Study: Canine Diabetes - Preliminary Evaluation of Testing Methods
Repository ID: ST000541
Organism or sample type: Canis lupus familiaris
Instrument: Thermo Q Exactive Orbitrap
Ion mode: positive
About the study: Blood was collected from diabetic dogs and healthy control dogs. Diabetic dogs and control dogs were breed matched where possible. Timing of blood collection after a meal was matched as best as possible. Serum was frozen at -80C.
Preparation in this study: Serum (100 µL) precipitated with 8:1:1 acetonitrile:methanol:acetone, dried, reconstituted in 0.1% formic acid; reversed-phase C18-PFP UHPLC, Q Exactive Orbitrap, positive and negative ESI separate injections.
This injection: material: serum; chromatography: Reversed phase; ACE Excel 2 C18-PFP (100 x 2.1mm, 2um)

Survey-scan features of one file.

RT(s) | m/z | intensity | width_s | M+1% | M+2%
447 | 223.1070 | 2.8e5 | 2 | 17 | -
448 | 136.1119 | 4.3e5 | 3 | 9 | -
448 | 83.5168 | 1.8e5 | 5 | - | -
448 | 152.0360 | 7.7e5 | 2 | 13 | -
448 | 88.0756 | 2.5e5 | 14 | - | -
448 | 89.5066 | 9.5e5 | 2 | - | -
448 | 206.0443 | 1.9e5 | 2 | - | -
448 | 140.5280 | 1.9e5 | 2 | - | -
449 | 321.1106 | 1.9e5 | 2 | 20 | -
449 | 179.0676 | 2.1e5 | 2 | - | -
449 | 102.0609 | 2.0e5 | 8 | - | -
450 | 146.0597 | 3.9e5 | 2 | 12 | -
451 | 229.1176 | 5.1e5 | 2 | 10 | -
451 | 197.1279 | 1.4e6 | 2 | 10 | 3
451 | 243.1822 | 4.2e5 | 5 | - | -
451 | 82.0221 | 4.9e5 | 10 | - | -
451 | 99.0138 | 2.8e5 | 7 | - | -
451 | 218.0805 | 2.4e5 | 2 | 13 | -
451 | 194.1746 | 2.2e5 | 10 | - | -
451 | 89.5066 | 1.0e6 | 4 | - | -
451 | 349.1822 | 6.1e5 | 2 | 16 | -
451 | 327.2003 | 3.8e5 | 2 | 18 | -
451 | 413.1404 | 2.0e5 | 2 | 20 | -
452 | 79.0178 | 5.2e5 | 3 | - | -
452 | 130.5088 | 1.8e5 | 61 | - | -
453 | 166.1434 | 2.1e5 | 9 | - | -
453 | 215.1248 | 1.9e5 | 5 | - | -
454 | 174.0545 | 9.1e5 | 3 | 11 | -
454 | 172.1021 | 2.1e5 | 9 | - | -
454 | 117.0908 | 1.9e5 | 10 | - | -
454 | 146.0597 | 7.3e5 | 2 | 10 | -
454 | 131.1065 | 2.2e5 | 9 | - | -
455 | 224.0910 | 3.1e5 | 2 | 12 | -
455 | 73.0648 | 2.1e5 | 9 | - | -
455 | 183.1124 | 4.8e5 | 2 | 12 | -
456 | 88.0756 | 2.6e5 | 8 | - | -
456 | 89.5066 | 1.1e6 | 4 | - | -
456 | 169.0854 | 1.9e5 | 2 | - | -
456 | 83.5168 | 1.7e5 | 2 | - | -
457 | 74.0231 | 4.0e5 | 1 | - | -
457 | 261.1216 | 3.1e5 | 1 | - | -
457 | 230.0971 | 1.2e6 | 2 | 17 | -
457 | 190.0834 | 3.9e5 | 2 | - | -
457 | 142.5389 | 3.4e5 | 3 | - | -
457 | 119.0894 | 1.9e5 | 3 | - | -
457 | 207.1099 | 1.1e6 | 2 | - | -
457 | 111.5407 | 7.9e5 | 4 | - | -
457 | 151.5441 | 4.6e5 | 2 | 16 | -
457 | 360.2009 | 3.8e5 | 2 | - | -
457 | 205.4036 | 3.5e5 | 2 | - | -
457 | 134.0928 | 3.4e5 | 1 | - | -
457 | 108.5362 | 2.2e5 | 2 | - | -
457 | 84.0574 | 1.8e5 | 2 | - | -
458 | 144.0805 | 1.1e6 | 2 | 9 | -
458 | 74.0235 | 9.2e5 | 2 | - | -
458 | 143.0721 | 7.5e5 | 2 | 13 | -
458 | 115.0532 | 5.8e5 | 2 | - | -
458 | 162.1101 | 5.0e5 | 2 | - | -
458 | 447.1324 | 3.1e5 | 2 | - | -
458 | 142.0648 | 2.8e5 | 2 | - | -
458 | 249.0599 | 2.6e5 | 2 | - | -
458 | 77.0380 | 2.2e5 | 1 | - | -
458 | 305.0205 | 2.1e5 | 2 | - | -
458 | 163.0947 | 2.0e5 | 1 | - | -
458 | 119.0713 | 2.0e5 | 1 | - | -
458 | 117.0562 | 1.3e6 | 2 | - | -
458 | 289.0489 | 1.3e6 | 2 | - | -
458 | 118.0648 | 1.1e6 | 2 | - | -
458 | 170.0601 | 5.1e5 | 2 | - | -
458 | 224.0695 | 3.2e5 | 2 | - | -
458 | 157.0757 | 2.8e5 | 2 | - | -
458 | 163.0520 | 1.2e6 | 2 | 17 | -
458 | 243.0527 | 8.6e5 | 2 | - | -
458 | 221.0922 | 5.7e5 | 2 | - | -
458 | 237.0861 | 2.1e5 | 2 | - | -
458 | 292.0669 | 1.8e5 | 2 | - | -
458 | 160.0755 | 1.2e6 | 2 | - | -
458 | 204.0899 | 3.5e5 | 2 | - | -
458 | 203.0823 | 2.5e5 | 2 | - | -
458 | 158.0593 | 2.2e5 | 2 | - | -
458 | 79.0178 | 7.8e5 | 14 | - | -
458 | 217.0959 | 5.0e5 | 2 | 17 | -
458 | 290.0514 | 2.1e5 | 2 | - | -
459 | 358.2057 | 3.3e5 | 2 | - | -
459 | 199.9870 | 7.5e5 | 295 | - | -
459 | 138.0546 | 7.0e5 | 2 | 9 | -
459 | 120.0442 | 6.0e5 | 2 | - | -
459 | 83.5168 | 2.2e5 | 1 | - | -
459 | 363.1617 | 2.0e5 | 2 | - | -
459 | 113.0353 | 2.9e5 | 4 | - | -
459 | 101.5276 | 2.3e5 | 2 | - | -
460 | 215.1248 | 3.2e5 | 6 | - | -
460 | 83.5168 | 1.9e5 | 3 | - | -
461 | 173.0297 | 5.5e5 | 206 | - | -
461 | 124.0755 | 3.0e5 | 2 | - | -
461 | 99.0138 | 2.4e5 | 5 | - | -
461 | 82.0221 | 4.8e5 | 3 | - | -
462 | 261.1225 | 4.9e5 | 2 | 16 | -
462 | 264.1416 | 2.0e5 | 2 | 16 | -
462 | 388.2530 | 1.3e6 | 2 | 16 | 3
462 | 393.2083 | 3.2e5 | 2 | 21 | -
462 | 371.2267 | 2.1e5 | 2 | 18 | -
463 | 90.5066 | 1.9e5 | 3 | - | -
463 | 243.1822 | 5.0e5 | 5 | 35 | -
463 | 83.5168 | 1.8e5 | 1 | - | -
464 | 102.0627 | 1.8e5 | 1 | - | -
464 | 174.1121 | 3.0e5 | 2 | - | -
464 | 111.1166 | 2.9e5 | 2 | 12 | -
464 | 99.0137 | 2.6e5 | 2 | - | -
464 | 251.1019 | 2.0e5 | 2 | 14 | -
465 | 295.1281 | 8.4e5 | 2 | 15 | 3
466 | 89.5066 | 1.2e6 | 11 | - | -
466 | 82.0221 | 5.0e5 | 3 | - | -
466 | 99.0138 | 3.0e5 | 21 | - | -
466 | 83.5168 | 1.9e5 | 2 | - | -
467 | 102.0605 | 2.2e5 | 11 | - | -
467 | 82.0221 | 5.1e5 | 3 | - | -
469 | 158.0961 | 6.3e5 | 3 | 14 | -
469 | 130.1588 | 1.2e6 | 3 | 9 | -
469 | 280.1284 | 2.4e5 | 2 | 14 | -
469 | 89.5067 | 1.2e6 | 3 | - | -
469 | 175.1074 | 3.4e5 | 2 | 7 | -
469 | 100.0289 | 3.2e5 | 95 | - | -
469 | 132.1017 | 3.1e5 | 2 | 7 | -
469 | 221.1692 | 2.8e5 | 9 | 29 | -
469 | 83.5169 | 2.5e5 | 3 | - | -
469 | 402.2325 | 2.0e5 | 2 | 19 | -
470 | 79.0178 | 4.5e5 | 3 | - | -
470 | 102.0060 | 2.2e5 | 10 | - | -
470 | 180.1015 | 2.9e5 | 2 | 11 | -
470 | 127.0752 | 2.4e5 | 71 | - | -
470 | 244.1537 | 2.3e5 | 2 | 13 | -
470 | 79.0178 | 4.2e5 | 1 | - | -
471 | 432.2795 | 7.8e5 | 2 | 19 | 4
471 | 216.1013 | 3.5e5 | 2 | 24 | -
471 | 437.2350 | 1.9e5 | 2 | 19 | -
471 | 130.5088 | 1.8e5 | 135 | - | -
472 | 83.5169 | 2.1e5 | 2 | - | -
472 | 267.1195 | 2.2e5 | 2 | - | -
472 | 278.1379 | 1.8e5 | 2 | 19 | -
472 | 169.0856 | 2.5e5 | 3 | 12 | -
472 | 209.0780 | 2.3e5 | 2 | 12 | -
472 | 114.0913 | 3.3e5 | 3 | - | -
472 | 160.0966 | 3.0e5 | 2 | 9 | -
473 | 180.0698 | 1.2e6 | 2 | 16 | -
473 | 168.5619 | 1.9e5 | 2 | - | -
474 | 97.9913 | 5.2e5 | 206 | - | -
474 | 92.5222 | 5.4e5 | 88 | - | -
474 | 79.0178 | 4.5e5 | 3 | - | -
474 | 83.5169 | 2.0e5 | 3 | - | -
474 | 102.0065 | 2.4e5 | 16 | - | -
475 | 147.0305 | 1.9e5 | 136 | - | -
475 | 245.1853 | 9.4e5 | 2 | 13 | -
476 | 216.1377 | 9.0e5 | 2 | 17 | -
476 | 91.0242 | 2.7e5 | 126 | - | -
476 | 89.5066 | 1.2e6 | 2 | - | -
476 | 82.0221 | 5.7e5 | 9 | - | -
476 | 98.9841 | 2.6e5 | 141 | - | -
476 | 321.1648 | 2.1e5 | 2 | - | -
476 | 83.5169 | 1.9e5 | 2 | - | -
477 | 204.1226 | 2.0e5 | 2 | - | -
477 | 265.1174 | 1.9e5 | 2 | 19 | -
477 | 89.5066 | 1.2e6 | 1 | - | -
477 | 285.0990 | 2.7e5 | 4 | 20 | 16
478 | 192.1048 | 1.1e6 | 2 | 8 | 5
478 | 175.0784 | 3.1e5 | 2 | 10 | -
478 | 160.1329 | 4.5e5 | 2 | 11 | -
478 | 515.2621 | 1.2e6 | 1 | 32 | 6
478 | 305.0947 | 3.8e5 | 2 | 18 | -
478 | 79.0178 | 4.8e5 | 5 | - | -
478 | 84.0637 | 3.2e5 | 23 | - | -
479 | 476.3058 | 4.4e5 | 2 | 21 | -
479 | 176.0372 | 3.4e5 | 2 | - | -
479 | 263.1019 | 1.3e6 | 2 | 15 | -
479 | 224.0403 | 2.3e5 | 2 | - | -
479 | 377.1445 | 3.0e5 | 2 | 23 | -
480 | 82.0221 | 4.9e5 | 2 | - | -
480 | 136.1119 | 2.9e5 | 2 | 12 | -
480 | 88.0757 | 2.7e5 | 18 | - | -
480 | 181.0855 | 2.7e5 | 5 | - | -
481 | 155.1175 | 4.8e5 | 2 | 10 | -
481 | 274.1001 | 2.1e5 | 2 | - | -
481 | 267.1197 | 2.2e5 | 2 | 15 | -
482 | 275.1052 | 2.1e5 | 2 | 11 | -
482 | 278.1380 | 5.3e5 | 2 | 17 | -
482 | 90.5067 | 1.9e5 | 8 | - | -
483 | 128.1068 | 6.0e5 | 2 | 7 | -
483 | 147.5595 | 3.6e5 | 2 | - | -
483 | 156.1016 | 2.7e5 | 2 | - | -
483 | 132.1016 | 2.3e5 | 6 | - | -
483 | 97.5144 | 3.2e5 | 142 | - | -
483 | 83.5168 | 2.2e5 | 2 | - | -
483 | 82.0221 | 5.1e5 | 3 | - | -
483 | 149.0231 | 2.8e5 | 13 | 9 | -
484 | 293.1902 | 1.9e5 | 5 | - | -
485 | 245.1853 | 4.3e5 | 2 | 13 | -
485 | 89.5067 | 1.2e6 | 8 | - | -
485 | 161.0651 | 2.1e5 | 2 | - | -
486 | 160.0965 | 6.9e5 | 2 | 9 | -
486 | 140.5518 | 3.6e5 | 2 | - | -
486 | 83.5168 | 2.0e5 | 1 | - | -
486 | 520.3320 | 2.5e5 | 1 | 23 | -
486 | 79.0178 | 4.5e5 | 8 | - | -
486 | 185.1280 | 2.5e5 | 3 | 13 | -
486 | 236.1307 | 1.7e5 | 2 | - | -
486 | 146.0929 | 4.2e5 | 2 | - | -
486 | 316.2108 | 2.0e5 | 2 | 18 | -
486 | 169.0518 | 1.9e5 | 2 | 17 | -
487 | 171.0912 | 4.8e5 | 2 | 13 | -
487 | 169.0756 | 3.2e5 | 2 | 11 | -
487 | 329.1561 | 3.0e5 | 2 | 17 | -
487 | 173.1070 | 2.2e5 | 2 | - | -
487 | 171.9925 | 6.3e5 | 325 | - | -
487 | 83.5168 | 1.9e5 | 2 | - | -
488 | 89.5066 | 1.2e6 | 2 | - | -
488 | 442.2652 | 2.2e5 | 2 | 24 | -
488 | 95.0438 | 2.2e5 | 37 | - | -
488 | 249.2426 | 3.0e5 | 27 | - | -
489 | 89.5066 | 1.3e6 | 2 | - | -
489 | 166.0860 | 3.1e5 | 3 | 12 | -
489 | 83.5168 | 2.1e5 | 2 | - | -
489 | 82.0221 | 5.9e5 | 5 | - | -
489 | 169.0855 | 2.4e5 | 6 | 12 | -
490 | 79.0178 | 3.7e5 | 2 | - | -
491 | 82.0221 | 5.6e5 | 2 | - | -
491 | 102.0065 | 2.6e5 | 18 | - | -
491 | 249.4935 | 2.2e5 | 21 | - | -
491 | 83.5168 | 2.2e5 | 3 | - | -
491 | 79.0178 | 3.8e5 | 1 | - | -
491 | 192.0650 | 2.2e5 | 2 | 12 | -
491 | 747.8566 | 1.8e5 | 2 | 84 | -
492 | 82.0220 | 5.4e5 | 2 | - | -
492 | 248.2213 | 4.9e5 | 2 | 12 | -
492 | 267.1195 | 2.7e5 | 2 | - | -
493 | 211.0936 | 2.3e5 | 2 | - | -
493 | 236.1307 | 2.0e5 | 2 | - | -
493 | 89.5066 | 1.2e6 | 7 | - | -
493 | 82.0221 | 5.7e5 | 5 | - | -
493 | 295.1501 | 1.9e5 | 2 | 18 | -
493 | 79.0178 | 3.8e5 | 2 | - | -
493 | 269.1356 | 2.3e5 | 2 | - | -
494 | 196.0940 | 2.0e5 | 2 | - | -
494 | 128.1067 | 1.4e6 | 2 | 7 | -
494 | 132.1016 | 1.2e6 | 2 | 6 | -
494 | 188.1276 | 4.5e5 | 2 | 9 | -
494 | 170.1172 | 4.3e5 | 2 | 14 | -
494 | 148.0614 | 2.3e5 | 2 | - | -
494 | 156.1016 | 1.1e6 | 2 | 9 | -
494 | 168.0727 | 7.2e5 | 2 | 16 | -
494 | 86.0963 | 3.2e5 | 2 | - | -
494 | 156.5648 | 2.9e5 | 2 | 21 | -
494 | 79.0178 | 3.9e5 | 4 | - | -
495 | 263.1382 | 2.6e5 | 2 | 16 | -
495 | 88.0756 | 2.6e5 | 6 | - | -
496 | 83.5168 | 2.1e5 | 5 | - | -
496 | 90.5067 | 2.0e5 | 2 | - | -
496 | 146.0359 | 3.1e5 | 2 | - | -
496 | 178.0571 | 2.3e5 | 2 | - | -
496 | 137.0308 | 6.3e5 | 2 | - | -
498 | 317.1482 | 1.8e5 | 2 | 22 | -
498 | 79.0178 | 3.4e5 | 2 | - | -
499 | 83.5168 | 1.9e5 | 3 | - | -
499 | 89.5066 | 1.3e6 | 3 | - | -
499 | 192.1014 | 2.1e5 | 2 | 7 | -
500 | 79.0178 | 3.6e5 | 1 | - | -
500 | 82.0221 | 5.4e5 | 3 | - | -
500 | 271.1144 | 3.7e5 | 2 | 13 | -
500 | 79.0178 | 3.2e5 | 1 | - | -
501 | 90.5067 | 1.9e5 | 11 | - | -
501 | 83.5168 | 1.9e5 | 1 | - | -
501 | 137.1322 | 1.9e5 | 4 | - | -
502 | 234.1310 | 4.2e5 | 2 | 14 | -
502 | 209.1143 | 3.2e5 | 5 | 12 | -
502 | 89.5066 | 1.3e6 | 3 | - | -
502 | 194.1148 | 7.0e5 | 9 | - | -
502 | 169.1218 | 1.9e5 | 8 | - | -
503 | 79.0178 | 3.5e5 | 2 | - | -
503 | 150.1274 | 2.8e5 | 3 | - | -
503 | 180.0804 | 2.2e5 | 3 | - | -
503 | 83.5168 | 2.2e5 | 3 | - | -
504 | 82.0221 | 6.1e5 | 6 | - | -
504 | 295.1144 | 3.8e5 | 3 | 16 | -
504 | 79.0178 | 3.4e5 | 2 | - | -
505 | 205.0966 | 1.5e6 | 3 | 13 | -
505 | 273.1665 | 3.8e5 | 4 | 13 | -
505 | 251.1846 | 2.6e5 | 4 | 13 | -
505 | 178.0858 | 2.5e5 | 3 | 12 | -
505 | 89.5066 | 1.3e6 | 5 | - | -
505 | 169.0756 | 7.2e5 | 2 | 13 | -
505 | 79.0178 | 3.3e5 | 2 | - | -
506 | 271.1144 | 4.4e5 | 2 | 14 | -
507 | 74.0600 | 4.0e5 | 65 | - | -
507 | 172.1328 | 4.2e5 | 12 | - | -
507 | 151.0184 | 3.6e5 | 2 | 14 | -
507 | 164.5431 | 3.4e5 | 2 | 17 | -
507 | 152.0376 | 1.3e6 | 2 | 11 | -
507 | 118.0683 | 1.3e6 | 2 | 5 | 6
507 | 160.0787 | 1.0e6 | 2 | 8 | 5
507 | 143.0323 | 9.4e5 | 2 | - | -
507 | 225.0573 | 7.3e5 | 2 | 19 | -
507 | 188.0735 | 7.2e5 | 2 | 8 | 6
507 | 184.0588 | 6.5e5 | 2 | 17 | -
507 | 84.0637 | 3.6e5 | 11 | - | -
507 | 285.0571 | 3.3e5 | 2 | 12 | -
507 | 171.5317 | 2.8e5 | 2 | 18 | -
507 | 301.0296 | 1.8e5 | 2 | 15 | 21
507 | 155.5568 | 2.4e5 | 2 | 24 | -
507 | 326.0836 | 2.0e5 | 2 | - | -
508 | 90.5066 | 2.2e5 | 1 | - | -
508 | 90.5066 | 1.8e5 | 1 | - | -
509 | 95.0438 | 2.4e5 | 14 | - | -
509 | 83.5168 | 2.3e5 | 4 | - | -
509 | 229.1405 | 2.3e5 | 8 | - | -
509 | 82.0221 | 5.6e5 | 2 | - | -
509 | 317.1486 | 3.2e5 | 2 | 22 | -
509 | 207.1586 | 2.1e5 | 9 | 11 | -
510 | 83.5168 | 1.8e5 | 1 | - | -
510 | 270.0786 | 5.3e5 | 2 | 12 | -
511 | 88.0756 | 2.6e5 | 16 | - | -
511 | 141.5319 | 2.1e5 | 2 | - | -
511 | 129.0074 | 8.5e5 | 2 | - | -
511 | 116.0340 | 7.8e5 | 2 | - | -
511 | 132.0289 | 6.7e5 | 2 | 7 | -
511 | 150.0225 | 6.6e5 | 2 | 14 | -
511 | 127.5258 | 5.1e5 | 2 | - | -
511 | 170.0338 | 5.1e5 | 2 | 11 | -
511 | 256.0783 | 2.5e5 | 2 | 12 | -
511 | 228.9901 | 2.0e5 | 2 | - | -
511 | 138.0127 | 1.3e6 | 2 | - | -
511 | 88.0393 | 5.7e5 | 2 | - | -
511 | 160.0237 | 5.3e5 | 2 | 6 | -
511 | 197.0076 | 5.0e5 | 1 | - | -
511 | 213.0177 | 3.2e5 | 2 | - | -
511 | 313.0696 | 2.8e5 | 3 | 15 | -
511 | 79.0177 | 3.3e5 | 1 | - | -
511 | 83.5168 | 1.9e5 | 1 | - | -
511 | 90.5067 | 1.8e5 | 3 | - | -
512 | 283.1144 | 3.5e5 | 2 | 15 | -
512 | 84.0637 | 2.5e5 | 4 | - | -
513 | 82.0221 | 6.0e5 | 3 | - | -
513 | 102.0060 | 2.9e5 | 10 | - | -
513 | 95.0438 | 2.4e5 | 8 | - | -
513 | 83.5168 | 1.9e5 | 2 | - | -
514 | 89.5066 | 1.3e6 | 3 | - | -
514 | 148.0515 | 7.7e5 | 3 | - | -
514 | 82.0220 | 5.7e5 | 1 | - | -
514 | 157.0856 | 3.1e5 | 4 | - | -
515 | 79.0178 | 3.3e5 | 2 | - | -
516 | 83.5168 | 2.2e5 | 2 | - | -
516 | 251.1018 | 8.7e5 | 2 | 14 | -
516 | 267.1218 | 3.7e5 | 4 | 15 | -
516 | 79.0178 | 3.6e5 | 1 | - | -
516 | 285.1323 | 2.2e5 | 4 | - | -
516 | 182.5565 | 2.0e5 | 4 | 17 | -
517 | 89.5066 | 1.3e6 | 6 | - | -
517 | 219.1123 | 2.4e5 | 2 | 18 | -
517 | 279.1697 | 2.2e5 | 2 | 18 | -
517 | 74.0600 | 3.9e5 | 7 | - | -
517 | 88.0756 | 2.5e5 | 4 | - | -
517 | 138.0547 | 1.5e6 | 2 | 8 | -
517 | 120.0442 | 1.2e6 | 2 | 6 | -
518 | 79.0178 | 3.2e5 | 1 | - | -
518 | 363.2366 | 2.6e5 | 2 | 20 | -
519 | 90.5067 | 2.3e5 | 8 | - | -
519 | 271.1144 | 4.3e5 | 2 | 14 | -
520 | 194.0806 | 3.8e5 | 2 | - | -
520 | 88.0756 | 2.5e5 | 2 | - | -
520 | 157.5439 | 1.9e5 | 2 | 20 | -
520 | 82.0221 | 6.7e5 | 7 | - | -
520 | 83.5168 | 2.3e5 | 1 | - | -
520 | 95.0437 | 2.4e5 | 4 | - | -
521 | 189.0646 | 1.1e6 | 2 | - | -
521 | 139.0516 | 5.6e5 | 2 | - | -
521 | 212.1400 | 2.9e5 | 2 | - | -
521 | 329.1561 | 2.3e5 | 2 | 19 | -
521 | 102.0064 | 2.9e5 | 16 | - | -
521 | 164.5582 | 2.3e5 | 2 | - | -
521 | 88.0756 | 2.6e5 | 9 | - | -
522 | 283.1145 | 2.1e5 | 2 | - | -
522 | 82.0220 | 6.1e5 | 1 | - | -
522 | 79.0178 | 3.1e5 | 4 | - | -
523 | 89.5066 | 1.3e6 | 6 | - | -
523 | 363.2366 | 6.4e5 | 3 | 22 | -
523 | 221.6086 | 3.3e5 | 3 | 30 | -
523 | 99.0138 | 2.7e5 | 54 | - | -
523 | 95.0438 | 2.4e5 | 2 | - | -
523 | 83.5168 | 2.2e5 | 2 | - | -
523 | 90.5067 | 2.1e5 | 3 | - | -
523 | 241.1040 | 2.1e5 | 2 | 13 | -
524 | 169.0855 | 3.5e5 | 3 | 9 | -
525 | 89.0597 | 2.9e5 | 2 | - | -
525 | 83.5168 | 2.5e5 | 1 | - | -
526 | 201.1381 | 6.8e5 | 2 | 17 | -
526 | 111.0802 | 2.2e5 | 3 | - | -
526 | 73.5316 | 1.8e5 | 3 | - | -
526 | 121.5566 | 3.1e5 | 3 | - | -
526 | 84.0637 | 2.9e5 | 10 | - | -
526 | 82.0221 | 5.9e5 | 2 | - | -
526 | 89.0597 | 5.4e5 | 2 | 3 | -
526 | 208.1901 | 4.1e5 | 3 | 12 | -
